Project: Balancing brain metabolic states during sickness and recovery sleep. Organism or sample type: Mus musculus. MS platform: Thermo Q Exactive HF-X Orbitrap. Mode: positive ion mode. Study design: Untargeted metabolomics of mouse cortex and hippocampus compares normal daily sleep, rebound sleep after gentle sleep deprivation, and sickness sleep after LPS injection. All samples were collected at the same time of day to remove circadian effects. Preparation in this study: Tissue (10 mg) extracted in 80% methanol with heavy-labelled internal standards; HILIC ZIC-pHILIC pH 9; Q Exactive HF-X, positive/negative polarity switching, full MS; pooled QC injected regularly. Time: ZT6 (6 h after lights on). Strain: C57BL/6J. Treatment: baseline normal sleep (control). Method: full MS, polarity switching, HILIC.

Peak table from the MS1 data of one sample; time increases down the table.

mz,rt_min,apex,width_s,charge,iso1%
352.9517,17.58,1.5e5,28,-,-
176.9801,17.58,1.4e5,18,-,-
314.9436,17.58,1.2e5,60,-,-
212.0895,17.59,4.6e5,25,-,-
704.8623,17.61,2.5e6,149,-,-
529.9022,17.61,3.7e5,149,-,-
212.1023,17.61,3.1e5,7,-,-
122.0811,17.65,2.6e6,19,-,-
98.9841,17.65,1.3e6,10,-,-
111.0804,17.65,4.9e5,189,-,-
135.1015,17.67,2.9e6,5,-,-
97.0648,17.67,3.0e5,162,-,-
217.1797,17.67,3.0e5,191,-,-
430.0882,17.67,1.4e5,47,-,-
97.0049,17.67,1.2e5,78,-,-
173.1172,17.69,1.2e5,134,-,-
552.8442,17.71,1.7e6,149,1,9
212.0894,17.71,5.0e5,24,-,-
904.7710,17.71,4.5e5,127,-,-
353.9381,17.73,1.1e6,151,-,-
177.9745,17.73,9.2e5,165,-,-
176.9521,17.73,6.5e5,113,-,-
124.0869,17.74,7.3e5,8,-,-
176.9510,17.74,4.3e5,30,-,-
95.9966,17.74,1.7e5,11,-,-
125.0597,17.74,1.3e5,62,-,-
176.9912,17.76,5.7e5,12,-,-
352.8827,17.76,2.3e5,78,-,-
125.1001,17.76,1.3e5,142,-,-
188.1757,17.76,1.2e5,67,-,-
135.1015,17.78,3.1e6,21,-,-
98.9841,17.78,1.3e6,12,-,-
545.9252,17.78,1.8e5,71,-,-
393.9071,17.78,1.6e5,111,-,-
374.9044,17.80,3.0e5,140,-,-
464.1425,17.82,3.3e5,192,-,-
143.1067,17.84,1.5e6,227,-,-
95.9964,17.84,1.6e5,9,-,-
116.1069,17.84,1.3e5,117,-,-
200.1725,17.86,1.3e5,30,-,-
